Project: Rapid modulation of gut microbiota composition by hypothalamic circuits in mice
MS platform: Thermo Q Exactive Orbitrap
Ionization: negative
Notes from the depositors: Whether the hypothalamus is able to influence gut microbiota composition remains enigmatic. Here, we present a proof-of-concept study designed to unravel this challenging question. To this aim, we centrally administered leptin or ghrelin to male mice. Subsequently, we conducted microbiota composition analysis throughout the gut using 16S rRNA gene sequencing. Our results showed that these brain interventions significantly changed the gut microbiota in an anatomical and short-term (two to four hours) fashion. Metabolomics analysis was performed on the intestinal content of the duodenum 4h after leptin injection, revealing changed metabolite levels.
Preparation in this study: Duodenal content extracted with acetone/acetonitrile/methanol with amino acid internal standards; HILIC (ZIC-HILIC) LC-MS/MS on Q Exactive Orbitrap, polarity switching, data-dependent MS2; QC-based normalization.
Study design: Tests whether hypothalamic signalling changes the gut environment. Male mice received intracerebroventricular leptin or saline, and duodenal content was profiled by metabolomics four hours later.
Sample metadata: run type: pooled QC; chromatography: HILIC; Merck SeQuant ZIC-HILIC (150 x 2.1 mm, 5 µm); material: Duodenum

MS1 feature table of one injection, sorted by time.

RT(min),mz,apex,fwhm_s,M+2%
19.96,206.922,3.6e4,42,-
19.96,84.009,3.0e4,26,-
20.01,91.028,4.5e5,22,-
20.01,226.910,5.9e4,19,-
20.01,265.951,5.2e4,145,-
20.01,240.902,4.6e4,58,-
20.01,73.971,4.3e4,177,-
20.07,204.925,6.4e4,87,-
20.12,187.099,5.6e4,51,-
20.12,192.067,5.1e4,64,-
20.12,114.991,4.9e4,64,-
20.12,185.094,3.6e4,26,-
20.17,90.981,4.5e5,38,-
20.17,182.997,9.6e4,19,-
20.17,450.286,3.5e4,45,-
20.23,91.014,1.7e5,42,-
20.23,91.022,6.8e4,38,-
20.23,132.068,5.2e4,64,-
20.23,226.065,5.1e4,102,-
20.23,155.875,4.3e4,67,-
20.23,165.838,4.3e4,86,-
20.23,199.110,2.8e4,32,-
20.28,177.041,3.1e4,35,-
20.33,90.980,3.1e5,16,-
20.33,91.015,1.6e5,71,-
20.33,186.865,6.1e4,35,-
20.39,225.927,3.2e5,67,-
20.39,164.928,2.1e5,48,-
20.39,304.914,1.9e5,32,-
20.39,259.933,1.5e5,51,-
20.39,286.970,1.0e5,22,-
20.39,321.904,8.7e4,26,-
20.39,182.997,8.3e4,32,-
20.39,178.950,6.8e4,29,-
20.39,198.908,6.0e4,74,-
20.39,300.902,4.5e4,19,-
20.39,74.025,3.8e4,48,-
20.39,236.954,3.3e4,32,-
20.44,181.918,1.2e5,42,-
20.44,232.915,6.2e4,45,-
20.44,137.037,5.3e4,48,-
20.44,246.988,5.1e4,96,-
20.44,119.036,4.0e4,99,-
20.44,400.279,3.4e4,106,-
20.44,160.063,3.1e4,26,-
20.49,166.925,7.8e4,32,-
20.49,338.894,3.9e4,29,-
20.49,208.954,3.6e4,22,-
20.55,191.947,4.7e5,51,-
20.55,91.027,4.5e5,55,-
20.55,208.937,2.1e5,71,-
20.55,218.983,2.0e5,42,-
20.55,310.931,1.2e5,71,-
20.55,372.902,8.1e4,29,-
20.55,327.921,6.4e4,61,-
20.55,303.960,5.8e4,42,-
20.55,296.982,4.4e4,148,-
20.55,348.941,4.1e4,22,-
20.55,248.078,2.9e4,35,-
20.60,242.944,3.5e5,45,-
20.60,320.886,8.1e4,35,-
20.60,235.973,6.5e4,58,-
20.60,188.973,6.2e4,42,-
20.60,276.924,5.9e4,71,-
20.65,229.006,6.2e4,51,-
20.65,343.894,3.5e4,35,-
20.65,310.858,2.7e4,22,-
20.71,249.905,4.4e4,39,-
20.71,152.997,3.4e4,58,-
20.71,248.887,3.2e4,42,-
20.76,90.983,1.1e5,13,-
20.76,146.973,5.7e4,48,-
20.76,82.947,3.8e4,48,-
20.76,147.971,3.5e4,35,-
20.81,90.993,1.4e5,35,-
20.81,137.047,4.5e4,32,-
20.87,183.849,7.4e4,39,-
20.87,185.094,4.7e4,87,-
20.87,94.973,4.6e4,35,-
20.87,159.068,3.1e4,19,-
20.87,138.862,2.9e4,32,-
20.97,144.993,3.4e4,42,-
20.97,142.983,2.9e4,35,-
21.03,170.834,1.7e5,55,-
21.03,91.022,6.0e4,71,-
21.08,168.837,1.3e5,55,-
21.08,315.833,4.2e4,71,-
21.08,199.850,4.2e4,22,-
21.08,401.292,3.6e4,51,-
21.08,178.921,3.6e4,52,-
21.14,68.996,2.6e5,32,-
21.14,90.973,4.4e4,26,-
21.14,138.032,3.2e4,32,-
21.14,238.932,2.5e4,22,-
21.19,75.009,4.3e5,475,-
21.19,235.926,4.8e4,106,-
21.19,170.885,4.2e4,51,-
21.19,174.830,3.9e4,45,-
21.19,187.935,3.1e4,35,-
21.24,90.981,4.6e5,52,-
21.24,172.831,8.6e4,39,-
21.24,197.853,8.2e4,39,-
21.24,92.035,7.1e4,193,-
21.24,195.856,6.7e4,48,-
21.30,190.019,5.1e4,113,-
21.30,159.973,4.6e4,42,-
21.35,186.865,3.2e4,42,-
21.40,195.812,7.5e4,42,-
21.40,143.073,3.7e4,93,-
21.40,159.966,3.6e4,29,-
21.40,188.859,2.4e4,23,-
21.46,105.020,6.2e5,273,-
21.46,116.037,2.2e5,32,-
21.46,125.026,8.6e4,64,-
21.46,182.980,7.0e4,29,-
21.46,187.099,6.4e4,32,-
21.46,156.068,5.4e4,64,-
21.46,112.042,5.2e4,74,-
21.46,327.233,4.6e4,138,-
21.46,192.068,4.5e4,39,-
21.46,216.885,4.1e4,32,-
21.51,68.996,3.1e5,13,-
21.51,102.021,2.9e5,16,-
21.51,124.042,6.2e4,90,-
21.51,113.026,5.9e4,116,-
21.51,187.853,5.5e4,42,-
21.51,187.872,5.0e4,48,-
21.51,137.037,4.7e4,52,-
21.56,182.998,1.0e5,132,-
21.56,199.806,7.3e4,68,-
21.56,199.888,5.8e4,193,-
21.56,69.009,4.3e4,328,-
21.56,180.067,4.0e4,77,-
21.56,343.894,3.7e4,68,-
21.56,216.883,3.5e4,32,-
21.56,248.887,3.4e4,45,-
21.56,265.851,2.4e4,45,-
21.62,146.973,7.1e4,55,-
21.62,137.047,5.4e4,109,-
21.62,160.898,3.9e4,32,-
21.62,175.970,3.3e4,29,-
21.67,91.027,4.4e5,29,-
21.67,62.985,3.7e4,119,-
21.67,61.990,3.0e4,36,-
21.73,118.024,3.5e4,26,-
21.73,238.932,2.9e4,19,-
21.78,103.041,1.3e5,325,-
21.78,136.911,4.3e4,64,-
21.78,131.047,4.0e4,23,-
21.78,144.925,3.2e4,58,-
21.78,292.987,2.8e4,26,-
21.83,122.026,1.2e5,234,-
21.83,91.022,9.3e4,45,-
21.83,91.991,8.0e4,52,-
21.83,292.896,3.9e4,39,-
21.83,163.930,3.3e4,71,-
21.89,188.934,5.5e4,93,-
21.89,235.926,4.9e4,129,-
21.89,182.898,3.2e4,77,-
21.94,102.021,2.6e5,26,-
21.94,192.067,5.4e4,64,-
21.94,140.037,3.8e4,55,-
22.00,83.026,1.3e5,232,-
22.05,248.960,1.0e5,242,-
22.05,126.021,5.2e4,74,-
22.05,170.945,4.3e4,58,-
22.05,165.838,4.2e4,61,-
22.05,175.026,3.9e4,61,-
22.05,173.058,3.7e4,64,-
22.05,192.960,2.6e4,29,-
22.10,91.027,4.5e5,71,-
22.10,68.996,2.8e5,19,-
22.10,129.033,6.5e4,81,-
22.10,119.036,5.1e4,29,-
22.10,174.042,4.4e4,52,-
22.16,182.997,9.3e4,109,-
22.16,403.307,6.0e4,122,-
22.16,400.279,5.0e4,42,-
22.16,118.905,4.3e4,39,-
22.16,159.987,3.8e4,35,-
22.16,316.948,3.2e4,22,-
22.16,188.859,2.9e4,22,-
22.16,236.005,2.8e4,35,-
22.16,144.993,2.6e4,29,-
22.21,224.909,1.3e5,132,-
22.21,192.856,4.4e4,35,-
22.21,178.978,4.1e4,71,-
22.21,156.068,3.3e4,45,-
22.21,152.997,3.1e4,26,-
22.26,206.922,4.1e4,151,-
22.26,265.877,4.0e4,42,-
22.26,82.947,3.8e4,64,-
22.26,159.067,3.5e4,29,-
22.26,209.920,3.4e4,81,-
22.32,68.996,2.8e5,35,-
22.32,129.057,2.4e5,653,-
22.32,92.975,1.5e5,364,-
22.32,94.973,6.2e4,39,-
22.32,326.904,6.0e4,122,-
22.32,216.885,4.5e4,35,-
22.32,213.917,4.1e4,58,-
22.32,115.016,4.0e4,64,-
22.32,374.880,3.5e4,32,-
22.32,157.972,3.1e4,22,-
22.37,141.869,3.0e5,164,-
22.37,258.916,1.3e5,132,-
22.37,187.853,7.4e4,45,-
22.37,147.031,5.3e4,52,-
22.37,178.921,5.2e4,122,-
22.37,146.925,4.6e4,58,-
22.37,195.907,3.0e4,45,-
22.42,90.985,4.9e4,38,-
22.42,153.901,3.4e4,42,-
22.42,142.983,3.1e4,26,-
22.48,69.009,4.5e4,80,-
22.48,84.944,4.3e4,39,-
22.48,217.878,3.7e4,68,-
22.53,119.036,4.4e4,23,-
22.53,185.846,3.7e4,42,-
22.64,142.997,3.0e4,32,-
22.69,90.981,4.1e5,35,-
22.69,112.989,5.3e4,45,-
22.69,68.994,4.2e4,180,-
22.69,74.025,4.1e4,174,-
22.69,171.079,3.9e4,71,-
22.74,92.011,8.6e4,26,-
22.74,94.012,7.8e4,132,-
22.74,146.972,5.1e4,13,-
22.80,91.014,1.8e5,16,-
22.80,225.000,7.1e4,61,-
22.80,173.058,4.9e4,32,-
22.80,216.885,3.7e4,29,-
22.85,143.073,4.0e4,23,-
22.96,62.985,3.8e4,97,-
22.96,400.279,2.9e4,19,-
23.07,174.003,3.2e5,209,-
23.07,157.013,3.1e5,386,-
23.07,182.997,9.5e4,81,-
23.07,92.929,7.7e4,177,-
23.07,125.037,6.1e4,93,-
23.07,187.853,5.9e4,26,-
23.07,179.904,4.1e4,71,-
23.12,313.098,4.1e4,16,-
23.12,333.938,3.7e4,42,-
23.12,401.899,3.5e4,23,-
23.12,140.037,3.1e4,83,-
23.17,228.999,2.0e5,232,-
23.17,259.816,9.9e4,74,-
23.17,88.989,4.9e4,29,-
23.17,159.966,4.7e4,138,-
23.23,91.027,3.9e5,13,-
23.23,173.966,3.8e4,42,-
23.23,126.021,3.8e4,26,-
23.23,82.947,3.6e4,55,-
23.28,197.809,1.7e5,35,-
23.28,199.806,7.3e4,35,-
23.33,90.980,4.1e5,35,-
23.33,229.006,7.4e4,142,-
23.33,213.911,4.8e4,180,-
23.33,180.068,4.6e4,158,-
23.33,221.903,4.5e4,32,-
23.33,219.846,4.4e4,45,-
23.33,450.286,4.3e4,35,-
23.33,241.990,3.9e4,74,-
23.33,238.932,3.1e4,22,-
23.39,112.042,5.1e4,71,-
23.39,144.925,4.5e4,32,-
23.39,164.958,4.3e4,64,-
23.44,75.009,4.2e5,306,-
23.44,180.974,1.9e5,390,-
23.44,177.906,4.7e4,48,-
23.44,175.026,4.6e4,64,-
23.44,325.239,3.3e4,32,-
23.44,264.935,2.8e4,19,-
23.49,91.029,3.5e5,16,-
23.49,188.934,3.6e4,32,-
23.49,144.993,3.5e4,61,-
23.49,467.302,3.2e4,19,-
23.49,296.981,3.2e4,61,-
23.55,114.991,6.2e4,51,-
23.55,142.997,4.6e4,35,-
23.55,137.047,4.0e4,81,-
23.55,185.094,3.9e4,48,-
23.55,171.948,3.6e4,16,-
23.60,159.973,6.9e4,74,-
23.65,91.028,4.6e5,45,-
23.65,92.011,1.0e5,36,-
23.65,91.018,9.6e4,48,-
23.65,310.931,3.5e4,23,-
23.71,68.996,3.1e5,87,-
23.71,146.925,1.1e5,58,-
23.71,159.987,3.7e4,84,-
23.76,194.925,1.5e5,52,-
23.76,115.041,5.4e4,110,-
23.76,90.934,4.7e4,23,-
23.76,147.031,4.0e4,58,-
23.76,228.065,4.0e4,16,-
23.76,264.935,3.1e4,39,-
23.76,192.034,2.4e4,32,-
23.81,94.973,5.6e4,42,-
23.81,277.906,5.6e4,71,-
23.81,187.872,4.2e4,74,-
23.81,217.878,4.2e4,64,-
23.87,192.930,3.1e5,84,-
23.87,209.920,1.1e5,45,-
23.87,211.914,1.0e5,242,-
23.87,117.057,5.1e4,258,-
23.87,270.935,4.7e4,81,-
23.87,113.001,4.5e4,90,-
23.87,136.896,4.2e4,23,-
23.87,132.068,4.1e4,103,-
23.87,259.934,3.5e4,29,-
23.92,245.895,7.4e5,225,-
23.92,226.910,1.4e5,81,-
23.92,247.892,1.2e5,129,-
23.98,90.981,4.5e5,52,-
23.98,91.027,2.1e5,16,-
23.98,260.916,6.7e4,32,-
23.98,113.026,4.2e4,52,-
24.03,91.029,2.7e5,19,-
24.03,182.981,7.8e4,45,-
24.03,162.844,5.1e4,26,-
24.03,148.920,4.8e4,58,-
24.03,124.042,4.5e4,116,-
24.03,142.983,3.9e4,58,-
24.09,216.882,6.3e4,39,-
24.09,245.902,3.3e4,32,-
24.19,96.961,6.1e4,61,-
24.19,114.991,3.8e4,19,-
24.19,239.078,2.3e4,42,-
24.25,91.019,7.1e4,68,-
24.25,228.905,6.3e4,74,-
24.25,190.950,5.2e4,36,-
24.25,262.912,4.6e4,58,-
24.25,171.079,3.9e4,87,-
24.30,164.958,3.3e4,29,-
24.35,130.088,1.1e5,26,-
24.35,136.896,4.0e4,42,-
24.35,177.041,3.7e4,71,-
24.35,238.932,3.5e4,22,-
24.41,246.895,3.5e4,39,-
24.46,146.973,6.9e4,49,-
24.46,90.934,5.0e4,58,-
24.46,188.934,4.3e4,22,-
24.46,244.896,4.2e4,29,-
24.57,187.873,8.0e4,39,-
24.57,265.951,7.0e4,36,-
24.57,313.099,5.8e4,64,-
24.57,192.067,4.8e4,19,-
24.57,131.047,4.3e4,39,-
24.57,113.026,4.3e4,19,-
24.57,115.016,4.2e4,23,-
24.57,128.879,4.1e4,16,-
24.57,140.037,4.0e4,58,-
24.57,119.036,3.9e4,16,-
24.57,143.036,3.6e4,58,-
24.62,296.982,4.5e4,26,-
24.62,84.944,3.8e4,55,-
24.62,262.883,3.7e4,42,-
24.62,196.948,3.3e4,26,-
24.68,214.954,5.0e4,77,-
24.68,423.275,4.3e4,23,-
24.68,178.978,4.2e4,39,-
24.68,185.057,3.5e4,23,-
24.68,780.308,2.9e4,16,-
24.73,209.950,1.8e5,168,-
24.73,267.848,3.7e4,32,-
24.73,184.903,3.0e4,23,-
24.79,450.286,3.2e4,42,-
24.84,159.067,4.7e4,81,-
24.84,292.896,3.9e4,42,-
24.84,264.934,2.9e4,20,-
24.89,228.999,1.5e5,26,-
24.89,275.906,8.8e4,87,-
24.89,187.099,4.3e4,74,-
24.89,174.042,3.7e4,58,-
24.95,90.981,4.4e5,42,-
24.95,248.887,4.5e4,26,-
24.95,192.856,3.3e4,71,-
25.00,119.036,4.5e4,26,-
25.00,160.880,3.4e4,29,-
25.00,165.057,2.9e4,22,-
25.06,148.045,9.9e4,39,-
25.06,191.863,4.6e4,261,-
25.06,201.125,4.0e4,110,-
25.06,245.902,3.7e4,55,-
25.06,343.894,3.7e4,42,-
25.11,182.997,9.9e4,155,-
25.16,240.902,1.1e5,171,-
25.16,82.947,3.6e4,78,-
25.22,182.981,1.0e5,26,-
25.22,235.926,5.4e4,74,-
25.22,113.026,5.1e4,22,-
25.22,146.029,5.0e4,312,-
25.22,138.861,4.4e4,19,-
25.22,73.971,2.8e4,39,-
25.27,215.881,1.9e5,196,-
25.27,188.950,8.1e4,148,-
25.27,195.907,7.4e4,116,-
25.27,199.850,5.9e4,74,-
